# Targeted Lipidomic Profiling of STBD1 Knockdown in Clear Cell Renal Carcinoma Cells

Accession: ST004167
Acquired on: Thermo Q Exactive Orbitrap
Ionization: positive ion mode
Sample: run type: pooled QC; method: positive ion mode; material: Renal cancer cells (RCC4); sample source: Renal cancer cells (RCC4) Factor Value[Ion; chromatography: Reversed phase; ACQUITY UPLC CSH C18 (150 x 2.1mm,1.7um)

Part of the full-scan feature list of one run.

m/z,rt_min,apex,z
927.7785,17.10,3.2e5,1
945.8245,17.10,2.5e5,-
946.8280,17.10,2.4e5,-
989.8521,17.10,2.3e5,1
631.5659,17.10,1.9e5,-
923.8424,17.10,1.4e5,-
730.5748,17.10,1.2e5,-
235.2054,17.10,1.0e5,-
600.4682,17.10,1.0e5,-
603.5715,17.10,9.7e4,-
1024.9166,17.10,7.1e4,-
341.2321,17.10,6.9e4,-
394.3530,17.10,6.6e4,-
483.4086,17.10,6.5e4,-
829.7991,17.10,6.3e4,-
993.9023,17.10,6.0e4,-
992.9033,17.10,6.0e4,-
672.5260,17.10,5.9e4,-
271.1902,17.10,5.4e4,-
503.3202,17.10,5.2e4,-
284.2948,17.10,4.8e4,-
276.1960,17.10,4.8e4,-
265.2525,17.10,4.8e4,-
281.2109,17.10,4.7e4,-
644.4949,17.10,4.7e4,-
229.1434,17.10,4.6e4,-
246.2426,17.10,4.6e4,-
242.1204,17.10,4.5e4,-
541.4506,17.10,4.4e4,-
225.1848,17.10,4.4e4,-
1010.9105,17.13,6.4e5,1
859.9323,17.13,3.4e5,1
829.7623,17.13,2.0e5,1
526.4320,17.13,1.7e5,-
512.4164,17.13,1.1e5,-
971.8392,17.13,8.9e4,1
1015.8630,17.13,8.7e4,1
1025.9182,17.13,8.0e4,-
902.8550,17.13,7.3e4,-
392.2880,17.13,4.7e4,-
753.6136,17.13,4.3e4,-
563.5047,17.13,3.6e4,-
522.5975,17.16,1.7e5,-
495.5305,17.16,5.1e4,-
666.5074,17.16,4.4e4,-
270.2427,17.16,3.8e4,-
494.0254,17.18,7.6e5,-
972.8959,17.18,7.5e5,1
1036.9269,17.18,4.3e5,1
925.8198,17.18,3.4e5,1
1062.9427,17.18,2.5e5,1
899.8044,17.18,2.3e5,-
952.8389,17.18,2.0e5,-
998.9108,17.18,1.6e5,-
1041.8833,17.18,7.8e4,1
895.8090,17.21,8.1e5,1
453.2290,17.21,5.7e5,-
949.9359,17.21,4.4e5,-
906.8857,17.21,4.4e5,-
617.5872,17.21,4.2e5,1
916.8696,17.21,3.3e5,1
873.8285,17.21,2.3e5,1
987.0433,17.21,1.4e5,1
619.6020,17.21,1.4e5,-
760.5851,17.21,7.8e4,-
228.1958,17.21,6.6e4,-
615.4880,17.21,4.4e4,-
551.5038,17.24,7.7e5,1
415.2116,17.24,3.9e5,-
880.8696,17.24,3.4e5,-
439.2134,17.24,3.2e5,-
594.5909,17.24,1.6e5,-
921.8264,17.24,6.2e4,-
485.4682,17.24,5.8e4,-
279.1592,17.24,5.3e4,-
720.5544,17.24,4.1e4,-
363.3108,17.24,4.0e4,-
385.2947,17.24,3.8e4,-
833.2424,17.24,3.7e4,-
494.5271,17.26,5.0e5,2
943.8884,17.26,1.3e5,-
1056.9890,17.26,1.1e5,-
685.2047,17.26,4.9e4,-
991.8669,17.29,7.9e5,1
1018.9733,17.29,4.5e5,1
661.6133,17.29,4.5e5,-
1044.9896,17.29,3.7e5,1
1004.9565,17.29,3.4e5,1
968.9026,17.29,2.8e5,1
1002.9390,17.29,2.7e5,1
1030.9737,17.29,2.7e5,1
977.9282,17.29,2.4e5,-
352.1083,17.29,2.3e5,1
633.5822,17.29,2.2e5,-
687.6282,17.29,1.7e5,1
1071.0054,17.29,1.7e5,1
1017.8829,17.29,1.7e5,1
1017.9602,17.29,1.3e5,-
1028.9570,17.29,1.2e5,-
659.5970,17.29,9.1e4,-
549.4879,17.29,8.3e4,-
973.8537,17.29,7.4e4,-
302.3054,17.29,6.2e4,-
299.2217,17.29,4.6e4,-
832.2417,17.29,4.2e4,-
285.2061,17.29,3.7e4,-
878.8547,17.32,7.0e5,1
607.5667,17.32,6.1e5,-
992.9565,17.32,4.2e5,1
579.5716,17.32,3.5e5,1
852.8388,17.32,3.4e5,1
605.5871,17.32,3.2e5,1
978.9406,17.32,3.0e5,1
635.5978,17.32,2.5e5,-
1038.9393,17.32,2.3e5,1
883.8093,17.32,2.0e5,-
951.9125,17.32,1.8e5,-
857.7946,17.32,1.5e5,1
904.8710,17.32,1.5e5,1
994.9169,17.32,1.1e5,-
713.7114,17.32,7.0e4,-
663.6243,17.32,6.6e4,-
554.5879,17.32,5.9e4,1
263.2369,17.32,4.6e4,-
228.2323,17.32,4.4e4,-
252.2038,17.32,4.4e4,-
1090.9749,17.35,1.3e5,1
714.7240,17.35,5.3e4,2
565.5212,17.35,3.6e4,-
1000.9277,17.37,6.9e5,1
1064.9591,17.37,2.8e5,1
979.8677,17.37,2.6e5,1
1026.9428,17.37,7.6e4,1
922.8801,17.40,6.0e5,1
563.5406,17.40,2.3e5,-
944.9010,17.40,1.7e5,1
954.8548,17.40,1.4e5,-
927.8360,17.40,8.5e4,-
949.8584,17.40,3.9e4,-
1043.8993,17.40,3.7e4,-
897.8251,17.43,8.7e5,1
579.5354,17.43,6.4e5,1
537.5245,17.43,3.7e5,1
908.9010,17.43,1.5e5,-
712.7090,17.43,1.1e5,-
596.5975,17.43,7.4e4,-
471.4526,17.43,4.7e4,-
845.9168,17.46,6.3e5,1
1019.8984,17.46,5.1e5,1
1041.9609,17.46,2.9e5,-
1040.9567,17.46,2.7e5,-
338.0925,17.46,1.1e5,-
1099.0380,17.46,9.5e4,1
1056.9913,17.46,7.8e4,-
766.5818,17.46,7.4e4,-
1085.0202,17.46,6.3e4,1
1047.0048,17.48,4.7e5,1
689.6446,17.48,3.4e5,1
1032.9882,17.48,3.1e5,1
1073.0212,17.48,3.1e5,1
1004.9542,17.48,2.9e5,1
1059.0049,17.48,2.3e5,1
1030.9718,17.48,2.1e5,1
1018.9722,17.48,1.9e5,-
1044.9895,17.48,1.3e5,-
661.6130,17.48,1.3e5,-
241.1798,17.48,6.4e4,-
758.2225,17.48,6.1e4,-
243.9418,17.48,4.6e4,-
372.3474,17.48,4.0e4,-
217.1950,17.48,3.8e4,-
941.8518,17.51,6.6e5,1
663.6290,17.51,3.2e5,1
862.8593,17.51,2.0e5,-
1020.9883,17.51,1.9e5,-
906.8866,17.51,1.7e5,1
881.8736,17.51,7.0e4,-
607.6023,17.51,6.4e4,-
996.9352,17.51,3.6e4,-
1028.9592,17.53,2.3e5,1
1092.9907,17.53,9.6e4,1
620.6139,17.56,4.2e5,-
1007.8997,17.56,1.2e5,-
1066.9706,17.56,1.1e5,1
1352.3761,17.56,9.0e4,-
950.9125,17.59,5.4e5,1
946.9178,17.59,4.9e5,1
647.6346,17.59,4.8e5,-
925.8566,17.59,2.7e5,-
537.5247,17.59,2.1e5,-
563.5407,17.59,1.1e5,-
972.9338,17.59,8.4e4,-
686.1985,17.59,5.0e4,2
894.8860,17.62,8.1e5,-
1042.9748,17.62,7.4e5,1
621.6186,17.62,5.6e5,1
565.5561,17.62,3.4e5,1
1281.0541,17.62,2.3e5,1
630.6429,17.62,1.3e5,2
1068.9888,17.62,1.1e5,1
1021.9142,17.64,4.3e5,1
1426.3915,17.64,9.9e4,-
1047.9306,17.64,8.0e4,-
607.5670,17.64,7.2e4,-
1087.0366,17.64,7.0e4,1
691.6604,17.67,2.3e5,-
1075.0359,17.67,2.3e5,1
1049.0203,17.67,2.0e5,-
1061.0198,17.67,1.7e5,1
717.6759,17.67,1.6e5,-
663.6292,17.67,1.3e5,-
1035.0034,17.67,1.3e5,1
689.6452,17.67,1.2e5,-
934.9173,17.67,1.1e5,-
454.2326,17.67,8.5e4,-
313.2374,17.67,4.8e4,-
215.1279,17.67,4.3e4,-
969.8832,17.70,5.7e5,-
890.8914,17.70,2.9e5,1
1095.0014,17.70,4.6e4,1
654.6776,17.70,4.6e4,2
761.5889,17.70,3.7e4,-
1030.9750,17.73,2.1e5,1
1500.4128,17.73,1.5e5,-
1004.9593,17.75,4.5e5,1
978.9437,17.75,3.2e5,1
974.9493,17.75,3.1e5,1
578.6303,17.75,2.2e5,-
1156.2531,17.75,1.1e5,1
788.8595,17.75,5.9e4,-
948.9322,17.78,7.3e5,1
675.6657,17.78,3.8e5,-
1071.0062,17.78,2.2e5,1
565.5561,17.78,2.0e5,-
537.5248,17.78,1.7e5,-
563.5407,17.78,8.6e4,-
677.6764,17.78,4.7e4,-
1097.0212,17.78,4.5e4,1
1044.9904,17.81,7.7e5,1
922.9173,17.81,4.8e5,-
649.6501,17.81,3.4e5,-
627.6485,17.81,4.0e4,2
1023.9305,17.83,2.0e5,-
997.9143,17.86,1.9e5,-
1032.9897,17.89,8.7e4,1
1059.0059,17.89,6.0e4,-
586.1397,17.89,4.2e4,-
976.9648,17.94,3.6e5,1
1073.0219,17.94,3.1e5,1
565.5562,17.94,1.6e5,-
1099.0380,17.94,1.1e5,1
592.6462,17.94,6.2e4,-
1047.0062,17.97,4.1e5,1
950.9491,17.97,3.4e5,1
677.6816,17.97,2.6e5,-
537.5243,17.97,9.8e4,-
650.7181,17.97,4.6e4,-
1020.9902,18.00,3.3e5,1
1198.2634,18.00,9.0e4,1
599.6354,18.03,1.5e5,2
1101.0534,18.08,1.5e5,-
1075.0377,18.11,2.1e5,1
565.5560,18.11,7.8e4,-
1050.0247,18.14,6.8e4,-
678.7499,18.14,3.6e4,-
1103.0683,18.25,1.0e5,-
1077.0531,18.28,7.1e4,1
591.6377,18.34,2.2e5,2
1182.2683,18.34,1.1e5,-
1198.2589,18.42,4.5e4,-
718.7682,18.95,4.3e4,2
718.7680,19.39,1.6e5,2
1436.5288,19.39,8.7e4,1
254.8237,19.56,5.1e4,-
237.2213,19.64,5.3e4,-
381.2978,19.81,1.2e5,1
239.2248,20.03,8.9e4,-
353.2666,20.03,7.9e4,-
685.4363,20.16,3.9e4,-
256.8207,20.19,6.4e4,-
206.8940,20.19,5.0e4,-
407.3332,20.22,4.6e4,-
442.4007,20.22,3.9e4,-
428.3852,20.25,3.7e4,-
437.1939,20.27,9.4e4,-
474.2685,20.27,5.4e4,-
628.4997,20.27,4.1e4,1
258.8179,20.27,3.7e4,3
294.9518,20.30,5.5e5,-
228.1050,20.30,2.3e5,1
406.3295,20.30,1.6e5,-
250.9878,20.33,2.5e5,-
272.9697,20.33,1.7e5,-
413.2665,20.33,5.0e4,1
338.0926,20.35,4.1e5,1
309.0410,20.35,5.1e4,-
455.2085,20.35,5.0e4,-
410.1616,20.35,4.0e4,-
425.1976,20.38,2.7e5,1
335.9782,20.38,3.7e4,-
473.2652,20.41,2.0e5,-
265.0035,20.41,4.1e4,-
345.8977,20.41,4.0e4,-
277.9102,20.41,3.9e4,-
216.9227,20.43,2.0e5,-
459.2494,20.43,4.5e4,-
410.8565,20.46,6.8e4,-
218.9198,20.46,6.7e4,-
469.2242,20.46,4.5e4,-
304.3000,20.46,4.3e4,-
412.8535,20.46,4.1e4,-
243.9417,20.46,4.1e4,-
352.8974,20.49,1.7e5,-
365.1057,20.49,7.8e4,-
295.9565,20.49,7.5e4,-
261.1309,20.49,5.0e4,-
256.2998,20.49,4.8e4,-
682.8064,20.49,4.1e4,-
399.3085,20.49,3.6e4,-
494.0252,20.52,8.1e5,2
803.7825,20.52,6.8e5,1
679.7191,20.52,5.9e5,1
987.0428,20.52,4.5e5,1
750.7563,20.52,4.1e5,1
402.3948,20.52,4.0e5,-
885.8587,20.52,3.9e5,1
564.4709,20.52,3.8e5,2
825.7643,20.52,2.8e5,-
819.7777,20.52,2.7e5,1
833.8293,20.52,2.4e5,1
803.8192,20.52,2.3e5,-
965.8006,20.52,2.3e5,-
787.7877,20.52,2.1e5,-
559.5034,20.52,2.0e5,1
402.4131,20.52,1.9e5,-
420.8852,20.52,1.6e5,-
732.7452,20.52,1.4e5,-
551.5022,20.52,1.4e5,-
488.8727,20.52,1.3e5,-
692.8351,20.52,1.2e5,-
535.9413,20.52,1.2e5,-
891.7274,20.52,1.1e5,-
760.8222,20.52,1.0e5,-
556.8604,20.52,9.8e4,-
746.7609,20.52,9.6e4,-
242.1205,20.52,8.9e4,-
242.9253,20.52,8.4e4,-
896.7979,20.52,8.3e4,-
968.7999,20.52,7.5e4,1
266.1975,20.52,7.5e4,-
807.8134,20.52,7.1e4,-
490.8700,20.52,6.6e4,-
446.8879,20.52,6.3e4,-
344.2655,20.52,6.3e4,-
422.8821,20.52,6.3e4,-
354.8944,20.52,5.4e4,-
750.7923,20.52,5.3e4,-
954.7569,20.52,5.1e4,-
465.4528,20.52,4.8e4,-
626.8452,20.52,4.2e4,-
279.0933,20.52,4.2e4,-
378.9003,20.52,4.0e4,-
241.1432,20.52,3.8e4,-
514.8754,20.52,3.7e4,-
243.1228,20.52,3.7e4,-
718.7381,20.52,3.7e4,-
537.5218,20.54,6.5e5,1
498.9015,20.54,3.8e5,1
294.9390,20.54,1.3e5,-
624.8477,20.54,1.1e5,-
828.8117,20.54,8.9e4,-
424.8971,20.54,8.2e4,-
447.9039,20.54,6.4e4,-
964.7860,20.54,6.4e4,-
1032.7735,20.54,6.1e4,-
560.8724,20.54,4.5e4,-
694.8326,20.54,4.2e4,-
430.9140,20.57,6.6e5,1
362.9263,20.57,5.4e5,1
566.8890,20.57,3.5e5,-
702.8639,20.57,3.4e5,1
634.8765,20.57,3.3e5,-
838.8389,20.57,2.9e5,1
770.8515,20.57,2.8e5,1
906.8268,20.57,2.0e5,1
974.8142,20.57,1.7e5,-
1042.8018,20.57,1.3e5,-
1110.7896,20.57,9.3e4,-
1246.7658,20.57,7.5e4,-
1100.7615,20.57,4.6e4,-
1314.7572,20.57,4.1e4,-
1168.7476,20.57,3.9e4,-
696.8470,20.57,3.9e4,-
1178.7784,20.60,7.2e4,-
492.8849,20.60,4.3e4,-
628.8598,20.60,4.1e4,-
912.7825,20.63,6.5e4,1
217.1046,20.63,4.6e4,-
300.8955,20.65,1.3e5,-
504.8583,20.65,1.1e5,1
436.8707,20.65,1.1e5,-
368.8830,20.65,1.1e5,-
572.8462,20.65,1.0e5,1
232.9079,20.65,8.8e4,-
640.8335,20.65,8.4e4,-
708.8210,20.65,8.3e4,-
776.8080,20.65,7.7e4,-
844.7956,20.65,6.9e4,-
980.7693,20.65,4.9e4,-
306.8521,20.68,7.0e4,-
453.1681,20.71,1.0e5,1
